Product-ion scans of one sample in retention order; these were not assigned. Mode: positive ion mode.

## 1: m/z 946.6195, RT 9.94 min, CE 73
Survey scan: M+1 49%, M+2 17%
vs, above 50% of base peak at m/z 128.0794 157.0828 187.1715 257.1289 277.0885 296.2718 337.0223 618.2751.
s, 20-50% at m/z 109.0967 114.0659 176.1073 226.0938 235.1745 238.1158 255.2234 310.2773 327.1978 762.1187.

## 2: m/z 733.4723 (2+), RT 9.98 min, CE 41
vs, above 50% of base peak at m/z 227.1962 255.2289.
s, 20-50% at m/z 133.0879.
m, 5-20% at m/z 124.0774 177.1091 252.1223 257.2294 269.1320 275.1481 305.1565 327.1989 355.2406 375.1928 632.3823 650.5356 656.8854 731.3813 731.4481.

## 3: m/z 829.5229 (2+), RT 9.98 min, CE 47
vs, above 50% of base peak at m/z 133.0830 283.2568 309.2761.
s, 20-50% at m/z 104.1048 125.0579 155.0643 207.0326 235.1108 283.2845.
m, 5-20% at m/z 101.0476 111.0409 207.0616 227.1969 228.1197 255.2281 269.2588 311.2893 341.0461.

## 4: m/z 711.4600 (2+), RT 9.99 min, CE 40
vs, above 50% of base peak at m/z 133.0841 283.2573.
s, 20-50% at m/z 155.0679 177.1081 227.1952 255.2273.
m, 5-20% at m/z 111.0438 113.0579 121.0549 137.0583 147.0772 193.1193 199.1704 211.2022 233.1768 277.2101 284.2632 385.3654.

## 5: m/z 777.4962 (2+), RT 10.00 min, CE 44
vs, above 50% of base peak at m/z 133.0835 227.1974 255.2272.
s, 20-50% at m/z 775.4631.
m, 5-20% at m/z 105.0668 114.0548 117.0865 119.0464 123.1155 131.0680 134.0836 137.0545 155.0685 228.2023 239.1499 243.1201 255.2518 256.2251.

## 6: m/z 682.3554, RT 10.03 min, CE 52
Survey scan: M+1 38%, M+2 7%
vs, above 50% of base peak at m/z 337.0167 393.0790 469.1082 581.2321.
s, 20-50% at m/z 175.0119 239.0411 255.2338 337.0354 351.2144 377.4295 525.1755 537.2358.
m, 5-20% at m/z 129.0648 227.1949 242.9770 283.2541 525.1091 525.2186.

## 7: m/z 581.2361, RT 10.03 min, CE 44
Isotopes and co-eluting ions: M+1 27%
vs, above 50% of base peak at m/z 147.1137 337.0172.
s, 20-50% at m/z 141.0688 163.0133 239.0430 469.1103.
m, 5-20% at m/z 123.1017 131.0863 133.0927 181.0237 217.0741 227.0584 231.0748 263.0374 283.1018 393.0774 413.0458.
w, below 5% at m/z 228.1985.

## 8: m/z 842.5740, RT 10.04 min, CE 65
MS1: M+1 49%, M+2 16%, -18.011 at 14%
vs, above 50% of base peak at m/z 147.0773 283.2583.
s, 20-50% at m/z 113.0584 149.0912 199.1644 215.0773 255.2115 277.2130 490.2941 839.5302.
m, 5-20% at m/z 107.0831 111.0422 115.0532 123.1133 202.9990 234.1875 681.3507 788.8814.

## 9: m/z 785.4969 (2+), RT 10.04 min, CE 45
vs, above 50% of base peak at m/z 133.0831 311.2899.
s, 20-50% at m/z 111.0407 184.0707 227.1944 255.2332 283.2581 284.2611 309.2744 312.2920.
m, 5-20% at m/z 104.1030 117.0882 177.1073 256.2306 305.1494 767.3970 782.4464 783.4688.

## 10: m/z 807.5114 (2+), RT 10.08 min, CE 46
vs, above 50% of base peak at m/z 133.0842 227.2004 804.5046 805.5075.
s, 20-50% at m/z 111.0411 184.0707 255.2272 284.2597 340.3115 463.2480 805.0317.
m, 5-20% at m/z 111.1136 143.1033 153.0631 283.2603 675.4547 779.4741 803.4945.

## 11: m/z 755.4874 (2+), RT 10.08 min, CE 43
vs, above 50% of base peak at m/z 283.2577.
s, 20-50% at m/z 111.0440 133.0834 227.1978 255.2290.
m, 5-20% at m/z 107.0708 116.1029 121.0622 122.0643 159.0796 159.1161 184.0706 233.1866 242.1364 244.1147 277.2166 295.2169 581.2310.

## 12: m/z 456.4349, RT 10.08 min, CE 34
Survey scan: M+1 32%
vs, above 50% of base peak at m/z 227.1971 256.2595 283.2587.
s, 20-50% at m/z 102.0899 142.1200 200.1969.
m, 5-20% at m/z 100.0734 109.0992 121.1005 184.2034 185.2035 201.1983 218.2048 227.1588 228.1992 228.2281 255.2268 257.2632.

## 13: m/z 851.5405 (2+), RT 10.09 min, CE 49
vs, above 50% of base peak at m/z 848.5307 849.5366.
s, 20-50% at m/z 283.2587 284.2637 847.5256.
m, 5-20% at m/z 104.1026 115.0616 133.0832 141.0874 151.1409 227.1961 227.2103 240.0923 255.2280 285.2656 695.3212 848.4575 848.9979.

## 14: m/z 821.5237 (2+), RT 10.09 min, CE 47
vs, above 50% of base peak at m/z 255.2278 819.4949.
s, 20-50% at m/z 133.0852 227.1946 256.2318.
m, 5-20% at m/z 103.0706 104.1057 106.0743 111.0423 113.0578 134.0868 134.1037 137.0919 177.1117 233.0609 284.2602 790.4413 798.4409.

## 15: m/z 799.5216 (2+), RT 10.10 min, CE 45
vs, above 50% of base peak at m/z 283.2585.
s, 20-50% at m/z 133.0839 227.1963.
m, 5-20% at m/z 111.0430 115.0543 121.0623 146.0949 155.0672 255.2284.
w, below 5% at m/z 104.1027 109.0963 125.0556 177.1195 191.1049 233.1908 284.2633 312.2910 352.7313.

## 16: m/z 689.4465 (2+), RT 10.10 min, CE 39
vs, above 50% of base peak at m/z 133.0839 255.2294.
m, 5-20% at m/z 111.0412 111.1142 121.0588 131.0696 137.0569 175.0923 184.0723 199.0944 227.1952 228.2012 255.2021 256.2306 283.2633 283.2831 669.9475 687.8864.

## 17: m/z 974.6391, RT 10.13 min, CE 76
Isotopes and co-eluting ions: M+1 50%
vs, above 50% of base peak at m/z 104.1036 123.0790 234.1183 255.2225 283.2541 311.2994 337.0159 369.1833 525.3463 569.3104.
s, 20-50% at m/z 120.0551 171.1331 248.2164 261.1367.
m, 5-20% at m/z 261.1599.

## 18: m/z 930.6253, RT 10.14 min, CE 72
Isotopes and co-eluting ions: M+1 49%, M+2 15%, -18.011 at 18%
vs, above 50% of base peak at m/z 441.2193 648.6077.
s, 20-50% at m/z 100.0384 107.0831 127.1095 143.1049.
m, 5-20% at m/z 109.0962 144.0855 184.0706 194.0880 203.1528 227.2172 233.1863 311.1588 413.1879 416.2187 449.2041 927.4514.

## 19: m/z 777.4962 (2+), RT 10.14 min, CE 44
vs, above 50% of base peak at m/z 227.1955 255.2278 775.4724.
s, 20-50% at m/z 109.0999 133.0830 155.0681.
m, 5-20% at m/z 127.0745 134.0874 167.1430 184.0669 186.0843 195.1278 314.2979 359.2697 438.2262 646.2788 775.3278 892.5542.

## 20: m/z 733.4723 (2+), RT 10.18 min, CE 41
vs, above 50% of base peak at m/z 133.0843 255.2262.
s, 20-50% at m/z 113.0571 121.0623 137.0555 227.1951 731.4435.
m, 5-20% at m/z 109.0642 109.1018 177.1304 226.1516 227.1689 253.2235 393.1858 507.3747 644.3254 705.3999 730.4373.

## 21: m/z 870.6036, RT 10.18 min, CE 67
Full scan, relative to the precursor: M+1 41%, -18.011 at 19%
vs, above 50% of base peak at m/z 133.0843 309.2745.
s, 20-50% at m/z 111.0426 135.1123 140.0197 171.1343 227.1972 255.2279 283.2547 311.2913.
m, 5-20% at m/z 108.0860 109.0972 113.0939 124.9984 199.1601 256.2309 310.2814 379.1970.

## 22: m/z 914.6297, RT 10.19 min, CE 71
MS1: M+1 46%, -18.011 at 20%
vs, above 50% of base peak at m/z 309.2729.
s, 20-50% at m/z 111.0407 112.0814 113.0566 133.0837 171.1348 227.2004 255.2271.
m, 5-20% at m/z 111.1156 121.0968 127.0401 145.0115 183.1170 205.1882 284.2608 311.2880 437.2245 911.5829.

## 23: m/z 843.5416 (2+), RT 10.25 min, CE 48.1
vs, above 50% of base peak at m/z 283.2611.
s, 20-50% at m/z 121.1007 133.0850 227.2003 255.2296 311.2873.
m, 5-20% at m/z 109.0999 111.0421 113.0584 123.0823 125.0532 148.0834 165.0916 177.1116 199.0988 284.2607 339.1988 672.4768.

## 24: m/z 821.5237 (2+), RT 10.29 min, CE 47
vs, above 50% of base peak at m/z 133.0805 227.1960 255.2257 331.1665 818.4749 819.4963.
s, 20-50% at m/z 109.0962 117.0513 123.0785 156.0678 177.1101 260.1086 265.1085 287.1429 377.1977 379.1488 594.9277 819.3903.

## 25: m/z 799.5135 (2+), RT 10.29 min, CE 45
vs, above 50% of base peak at m/z 283.2570.
s, 20-50% at m/z 123.1177 133.0822 227.1976 233.1885.
m, 5-20% at m/z 104.1040 111.0437 114.0958 121.0677 155.0659 184.0659 186.0739 228.2001 249.1776 255.2259 312.2903 796.5054 924.8438.

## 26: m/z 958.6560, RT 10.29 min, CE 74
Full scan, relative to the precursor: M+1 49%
vs, above 50% of base peak at m/z 171.1344 309.2733.
s, 20-50% at m/z 119.0475 151.9472 227.2007 255.2275 309.2968 571.9643.
m, 5-20% at m/z 129.0608 151.0100 180.1072 199.1668 211.0967 219.1882 227.1529 309.7199 428.2769 573.2726.

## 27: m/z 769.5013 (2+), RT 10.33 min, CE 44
vs, above 50% of base peak at m/z 133.0826 227.1973.
s, 20-50% at m/z 102.0873 179.0925 184.0714 199.1635 255.2271 255.2442 260.0647 283.2566 766.4490.
m, 5-20% at m/z 111.0400 113.0935 134.0882 171.1334 261.1196 283.2835 298.1466.

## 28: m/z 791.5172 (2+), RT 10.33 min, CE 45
vs, above 50% of base peak at m/z 133.0864 227.1980 255.2268 788.5114 789.5175.
s, 20-50% at m/z 104.1101 111.0409 123.1134 184.0680 283.2618 311.2881 312.2925 315.2288.
m, 5-20% at m/z 252.2659 290.2009 331.1727 760.4370 891.4598.

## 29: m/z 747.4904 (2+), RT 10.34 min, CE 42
vs, above 50% of base peak at m/z 133.0836 227.1960 283.2597.
s, 20-50% at m/z 137.0589 171.1338 184.0701 255.2264 311.2887 744.4911 745.5031.
m, 5-20% at m/z 104.1056 109.0273 113.0658 117.0685 181.0269 283.2306 311.3186 718.3137.

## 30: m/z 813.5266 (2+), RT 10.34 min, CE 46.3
vs, above 50% of base peak at m/z 227.1962.
s, 20-50% at m/z 133.0848 184.0706 311.2886.
m, 5-20% at m/z 104.0986 109.0997 117.0549 155.0677 183.1694 228.2040 233.0967 255.2027 255.2284 283.2588 312.2970 369.1722 594.9368 605.4225.

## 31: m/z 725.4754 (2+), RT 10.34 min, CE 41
vs, above 50% of base peak at m/z 133.0848 199.1683 227.1994 255.2290 283.2565 311.2872.
s, 20-50% at m/z 137.0681 171.1353 177.1109 228.1982 331.1667 340.3150 370.1834 723.5804.
m, 5-20% at m/z 222.9639 340.3308 341.2623 419.3293.

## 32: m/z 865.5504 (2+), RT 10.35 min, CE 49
vs, above 50% of base peak at m/z 133.0836 255.2309 863.5183.
s, 20-50% at m/z 123.0762 123.1134 149.0776 221.1309 227.1952 228.2187 256.2355 264.2645 265.2618 309.2755 862.5202 862.5587 863.0094.
m, 5-20% at m/z 264.2148 321.1417.

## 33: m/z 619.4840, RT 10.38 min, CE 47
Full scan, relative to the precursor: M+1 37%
vs, above 50% of base peak at m/z 184.0702 339.2462.
s, 20-50% at m/z 107.0831 119.0475 217.1203 228.1987 267.0134 453.3174 619.4923.
m, 5-20% at m/z 116.9883 135.1159 145.0867 174.0934 219.1707 320.2052 337.2270 588.8026 617.4918.

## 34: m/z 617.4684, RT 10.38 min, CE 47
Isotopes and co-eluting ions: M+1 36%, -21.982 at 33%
vs, above 50% of base peak at m/z 111.1139 112.0737 147.1159 189.0449 199.1618 337.2270 617.4621.
s, 20-50% at m/z 119.0462 137.0228 195.0916 198.2002 255.2393 266.9940 339.2399 353.1821 394.3050 429.3149 615.4495.

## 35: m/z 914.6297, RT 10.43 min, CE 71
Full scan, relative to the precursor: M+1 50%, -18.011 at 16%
vs, above 50% of base peak at m/z 255.2274.
s, 20-50% at m/z 105.0665 109.0853 131.0658 133.0837 141.0748 155.0651 171.1356 227.1990 228.1963 230.1071 309.2697 311.2864 385.1348.
m, 5-20% at m/z 107.0254 109.1035 113.0453 682.3510.

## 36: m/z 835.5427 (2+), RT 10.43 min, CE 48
vs, above 50% of base peak at m/z 184.0691 227.1956.
s, 20-50% at m/z 104.1044 133.0837 177.1079 256.2307 283.2560 311.2837 832.5322 833.5437.
m, 5-20% at m/z 111.0441 127.0708 152.0732 171.1310 185.0692 186.0705 255.2441 807.4627.

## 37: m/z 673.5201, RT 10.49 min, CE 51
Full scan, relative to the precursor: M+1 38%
vs, above 50% of base peak at m/z 184.0698.
m, 5-20% at m/z 105.0675 124.9980 311.2870.
w, below 5% at m/z 106.0719 111.0435 147.0636 147.1115 227.2012 266.9956 283.2571.

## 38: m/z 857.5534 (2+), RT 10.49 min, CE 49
vs, above 50% of base peak at m/z 227.1972.
m, 5-20% at m/z 111.0433 133.0843 171.1343 199.1653 228.1993 255.2311 283.2595 311.2919 339.3235.
w, below 5% at m/z 131.0666 134.0868 155.0640 203.1337 229.2005 255.2521 284.2596 828.9786.

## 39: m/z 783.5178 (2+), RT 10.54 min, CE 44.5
vs, above 50% of base peak at m/z 184.0703.
s, 20-50% at m/z 133.0836 171.1346 227.1960 283.2552.
m, 5-20% at m/z 111.0420 123.1131 129.0569 133.0705 199.1674 228.1993 233.0804 255.2273 309.2726 311.2882 594.3343.
w, below 5% at m/z 115.0538 267.0290.

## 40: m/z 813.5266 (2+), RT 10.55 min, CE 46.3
vs, above 50% of base peak at m/z 227.1976.
s, 20-50% at m/z 171.1338 184.0713.
m, 5-20% at m/z 111.0423 133.0860 155.0688 167.1337 175.1567 199.1655 228.2002 228.2198 255.2265 283.2567 311.2878 810.9812.
w, below 5% at m/z 172.1370 185.0731 287.1418.

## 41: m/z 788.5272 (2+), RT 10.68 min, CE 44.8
vs, above 50% of base peak at m/z 184.0707 227.1965.
m, 5-20% at m/z 109.1020 133.0828 171.1380 185.0754 199.1650 228.2000 255.0503 255.2247 311.2914 312.2950 313.2956 332.1745 785.5410.
w, below 5% at m/z 137.0574 195.1195 606.4368.

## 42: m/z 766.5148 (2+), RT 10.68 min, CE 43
vs, above 50% of base peak at m/z 227.1961.
m, 5-20% at m/z 105.0705 109.0327 111.0435 124.0773 131.0681 133.0819 172.1359 184.0714 199.1666 228.1965 255.2282 266.9906 267.0332 311.2896 337.2646 361.2257 764.5098.

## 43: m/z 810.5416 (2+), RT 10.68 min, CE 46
vs, above 50% of base peak at m/z 184.0709 227.1971 255.2266.
s, 20-50% at m/z 133.0836 199.1655 311.2921.
m, 5-20% at m/z 113.0589 124.9981 135.0766 171.0783 171.1374 199.1802 228.1726 228.2013 303.1757 312.2949 331.1706 807.5908.

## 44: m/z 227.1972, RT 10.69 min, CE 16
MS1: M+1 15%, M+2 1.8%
vs, above 50% of base peak at m/z 227.1974.
w, below 5% at m/z 128.9580 183.1603 186.1049 195.0500.

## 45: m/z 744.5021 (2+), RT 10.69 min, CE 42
vs, above 50% of base peak at m/z 227.1968.
s, 20-50% at m/z 133.0830 184.0741.
m, 5-20% at m/z 111.0439 113.0575 129.0514 177.1101 199.1645 228.2039 255.2252 311.2884 569.3027 589.3485 589.8012 640.3640 741.3710 741.5416 742.3934.

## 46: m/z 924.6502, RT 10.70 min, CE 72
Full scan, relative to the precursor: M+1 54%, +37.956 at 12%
vs, above 50% of base peak at m/z 227.1975.
s, 20-50% at m/z 228.2001.
m, 5-20% at m/z 111.0431 113.0537 133.0821 199.1672 283.2570 311.2900.
w, below 5% at m/z 109.0962 131.0823 138.0631 181.0798 191.1022 255.2268 256.2270 277.0926 619.4448 729.4323.

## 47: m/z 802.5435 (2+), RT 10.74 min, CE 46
vs, above 50% of base peak at m/z 184.0705 227.1960.
s, 20-50% at m/z 228.1997 255.2268.
m, 5-20% at m/z 104.1058 117.0157 133.0832 151.1396 155.0659 157.0878 171.1335 177.1070 195.1227 199.1697 256.2270 283.2486 355.1706 690.5449.

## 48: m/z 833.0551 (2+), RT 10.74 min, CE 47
vs, above 50% of base peak at m/z 227.1969.
m, 5-20% at m/z 111.0419 133.0831 137.0553 171.1336 184.0697 228.2005 255.2273 311.2860.
w, below 5% at m/z 109.1048 113.0573 199.1666 225.1137 284.2631 309.2851 331.1732 829.5901 830.5950.

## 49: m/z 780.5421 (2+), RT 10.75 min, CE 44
vs, above 50% of base peak at m/z 184.0702 227.1967.
s, 20-50% at m/z 255.2271.
m, 5-20% at m/z 111.0409 119.0439 124.9950 133.0838 137.0584 172.1370 185.0733 199.1665 207.0632 217.1029 237.0850 266.9959 312.2910 341.0482 342.0084.

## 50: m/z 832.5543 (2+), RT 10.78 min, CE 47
vs, above 50% of base peak at m/z 184.0688 227.1971.
s, 20-50% at m/z 133.0814 228.1951 255.2294 829.5875.
m, 5-20% at m/z 121.0623 133.0957 137.0584 171.1342 173.0793 177.1071 241.1023 283.2599 300.1451 311.2939 829.4321 830.4330.

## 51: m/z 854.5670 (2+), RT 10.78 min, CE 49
vs, above 50% of base peak at m/z 227.1963.
s, 20-50% at m/z 133.0821 171.1366 255.2282 283.2594 309.2748.
m, 5-20% at m/z 103.0256 109.0963 111.0423 115.0724 125.0958 184.0706 284.2610 311.2903 601.4190 852.5693.
w, below 5% at m/z 223.0564 312.3051.

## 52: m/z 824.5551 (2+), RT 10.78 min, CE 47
vs, above 50% of base peak at m/z 227.1966.
s, 20-50% at m/z 133.0829 184.0697 255.2277.
m, 5-20% at m/z 109.1021 110.1025 122.0991 124.9984 171.1422 199.1654 207.0683 228.2010 256.2310 263.1338 283.2664 284.2614 521.4578 793.4281.

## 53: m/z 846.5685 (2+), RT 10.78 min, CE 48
vs, above 50% of base peak at m/z 227.1965.
s, 20-50% at m/z 133.0815.
m, 5-20% at m/z 109.0269 111.0510 113.0565 127.0824 137.1282 155.0641 171.1344 184.0708 228.2062 229.2154 247.2357 255.2244 264.2693 265.2964 269.2424 752.4674.

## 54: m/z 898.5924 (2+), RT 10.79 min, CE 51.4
vs, above 50% of base peak at m/z 227.1954.
s, 20-50% at m/z 228.2025 255.2284.
m, 5-20% at m/z 107.0470 111.0413 125.0928 133.0915 134.0879 171.1374 199.0879 199.1652 237.0475 254.7620 256.2300 270.2436 283.2600 309.2759 895.5810.

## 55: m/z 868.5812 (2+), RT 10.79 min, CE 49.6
vs, above 50% of base peak at m/z 227.1963.
s, 20-50% at m/z 255.2280 256.2296.
m, 5-20% at m/z 109.1005 111.0400 121.0624 171.1345 173.0931 186.1175 199.1647 200.1706 227.1528 228.2001 264.1350 283.2565 287.1436.
w, below 5% at m/z 107.0830 131.0826.

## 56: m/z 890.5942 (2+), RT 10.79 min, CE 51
vs, above 50% of base peak at m/z 227.1976 228.1971.
s, 20-50% at m/z 111.0402 117.0874 125.0919 133.0837 184.0680 199.1660 229.1954 246.1529 255.2241 264.2696 283.2718 564.2362 569.3105 886.5792 887.5925 888.6005.

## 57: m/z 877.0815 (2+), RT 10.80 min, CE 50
vs, above 50% of base peak at m/z 227.1976.
s, 20-50% at m/z 133.0867.
m, 5-20% at m/z 109.0874 111.0418 115.0724 134.0860 137.0573 175.0923 184.0709 199.1619 228.2030 255.2257 283.2548 311.2990 522.7571 873.6140 873.6688 874.6183.

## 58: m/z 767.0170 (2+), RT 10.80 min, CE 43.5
vs, above 50% of base peak at m/z 227.1967.
s, 20-50% at m/z 133.0839.
m, 5-20% at m/z 184.0711 199.1667 228.1997 255.2293 255.2453 283.2574 623.4909.
w, below 5% at m/z 109.0996 137.0553 147.0618 151.0950 177.1073 183.1700 284.2581 309.2671 326.9965.

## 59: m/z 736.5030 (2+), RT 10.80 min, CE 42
vs, above 50% of base peak at m/z 184.0707 227.1986.
s, 20-50% at m/z 255.2255.
m, 5-20% at m/z 111.0280 111.0406 124.9971 133.0854 147.0808 155.0645 171.1341 185.0760 186.0724 199.1667 228.1962 255.1857 255.2525 267.0004 287.1438.

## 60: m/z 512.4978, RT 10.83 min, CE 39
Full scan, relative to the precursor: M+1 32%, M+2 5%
vs, above 50% of base peak at m/z 256.2596 283.2586.
s, 20-50% at m/z 102.0901.
m, 5-20% at m/z 228.2282 257.2635 257.2849 274.2701 283.2341 311.2915.
w, below 5% at m/z 121.0967 184.0704 202.2108 229.2326 242.7328 272.2541 284.2809 312.3210 512.4906.

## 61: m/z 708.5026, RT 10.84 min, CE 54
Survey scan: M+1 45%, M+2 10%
vs, above 50% of base peak at m/z 184.0708.
s, 20-50% at m/z 124.9979 185.0735 439.1952 495.2586.
m, 5-20% at m/z 186.0747 327.0714 383.1356.
w, below 5% at m/z 126.0016 127.0016 166.0601 167.0533 227.1964 551.3322.

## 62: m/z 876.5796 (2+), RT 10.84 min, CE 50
vs, above 50% of base peak at m/z 133.0825 227.1967 255.2278.
s, 20-50% at m/z 228.1991.
m, 5-20% at m/z 131.0670 139.0759 149.0946 171.1331 171.1421 177.1128 283.2599 309.2712 310.2318 311.2920 873.5309 873.6157 874.5386 874.6395.

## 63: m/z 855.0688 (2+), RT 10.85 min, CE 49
vs, above 50% of base peak at m/z 227.1965.
s, 20-50% at m/z 255.2271 283.2584.
m, 5-20% at m/z 109.0998 111.0408 133.0841 165.1634 171.1338 197.0890 228.2019 277.0636 311.2933 311.3065 852.0285.
w, below 5% at m/z 124.9984 195.1180 225.1834 852.5756.

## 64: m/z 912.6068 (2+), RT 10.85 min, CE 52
vs, above 50% of base peak at m/z 227.1972 255.2281.
s, 20-50% at m/z 283.2610.
m, 5-20% at m/z 112.0444 119.0484 133.0834 137.0543 140.0675 171.1335 186.1181 199.1631 206.0171 227.0637 228.2024 256.2305 265.2449 284.2782 311.2975.

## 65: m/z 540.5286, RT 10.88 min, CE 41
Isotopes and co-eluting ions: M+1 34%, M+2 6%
vs, above 50% of base peak at m/z 256.2599 311.2899.
s, 20-50% at m/z 102.0904 283.2586 284.2905.
m, 5-20% at m/z 109.1001 257.2639 282.2740 312.2920 540.5250.
w, below 5% at m/z 106.0838 228.2302 256.2122 274.2688 283.2341 285.2878.

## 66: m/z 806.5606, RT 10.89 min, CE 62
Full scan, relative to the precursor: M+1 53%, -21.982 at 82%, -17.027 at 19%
vs, above 50% of base peak at m/z 184.0704.
s, 20-50% at m/z 124.9986 227.1973.
m, 5-20% at m/z 146.9801 255.2267 256.2305.
w, below 5% at m/z 104.1021 111.0436 131.9695 166.0603 255.2064 284.2624 311.2876 340.3293.

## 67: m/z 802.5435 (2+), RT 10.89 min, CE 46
vs, above 50% of base peak at m/z 184.0721 227.1966.
s, 20-50% at m/z 255.2288.
m, 5-20% at m/z 104.1056 105.1036 113.0567 124.1162 133.0839 171.1261 228.1987 283.2631 311.2884 311.3185.
w, below 5% at m/z 186.0747 200.1657 312.2964 520.3771 833.5370.

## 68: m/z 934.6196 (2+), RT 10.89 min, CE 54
vs, above 50% of base peak at m/z 227.1967 283.2601.
s, 20-50% at m/z 133.0833 139.0713 228.1986 256.2304 311.2877 932.6257.
m, 5-20% at m/z 137.0583 171.1513 183.1655 199.1643 284.2671 309.2831 334.0738 375.1943 594.9199 629.5341.

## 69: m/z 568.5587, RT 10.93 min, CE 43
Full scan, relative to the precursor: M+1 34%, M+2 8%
vs, above 50% of base peak at m/z 284.2904 311.2906.
s, 20-50% at m/z 102.0902 283.2601 312.3216.
m, 5-20% at m/z 104.1055 184.0680 256.2588 285.2941 302.2972 310.3058 312.2924 338.3353 568.5523.
w, below 5% at m/z 102.9828 255.2281 264.2622 313.3317.

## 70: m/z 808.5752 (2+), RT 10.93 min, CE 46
vs, above 50% of base peak at m/z 184.0707.
w, below 5% at m/z 124.9980 185.0749.

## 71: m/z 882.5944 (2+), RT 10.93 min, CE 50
vs, above 50% of base peak at m/z 227.1994.
s, 20-50% at m/z 133.0849.
m, 5-20% at m/z 104.1025 125.0568 171.1359 199.1664 213.1815 228.2009 228.2169 255.2258 283.2552 311.2888 551.2903 879.5109 899.4664.
w, below 5% at m/z 266.9893 283.2853 880.0396.

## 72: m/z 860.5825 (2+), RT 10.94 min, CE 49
vs, above 50% of base peak at m/z 227.1984 283.2602.
s, 20-50% at m/z 133.0811 184.0716 255.2275.
m, 5-20% at m/z 109.0749 109.0997 111.0405 123.1133 131.0666 155.0661 159.0971 171.1340 175.1072 186.1175 227.0248 229.2043 305.1552.

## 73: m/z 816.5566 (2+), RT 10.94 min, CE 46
vs, above 50% of base peak at m/z 184.0703 227.1964 255.2273 283.2583.
s, 20-50% at m/z 131.0662 133.0826.
m, 5-20% at m/z 115.0524 135.0880 149.0903 183.1698 195.1173 199.0888 199.1641 199.1800 297.2693 311.2940 813.5886 814.6292.

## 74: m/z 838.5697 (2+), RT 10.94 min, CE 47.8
vs, above 50% of base peak at m/z 184.0689 227.1994.
s, 20-50% at m/z 133.0842 228.2027 255.2274 287.1416 311.2946.
m, 5-20% at m/z 111.0434 121.0909 156.0686 171.1338 199.1033 200.1663 217.0999 269.2415 283.2721 363.5668 835.5044.

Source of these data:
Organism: Homo sapiens
Acquired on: Agilent 6550 QTOF
Material: follicular fluid
Method: RPLC positive mode
Sample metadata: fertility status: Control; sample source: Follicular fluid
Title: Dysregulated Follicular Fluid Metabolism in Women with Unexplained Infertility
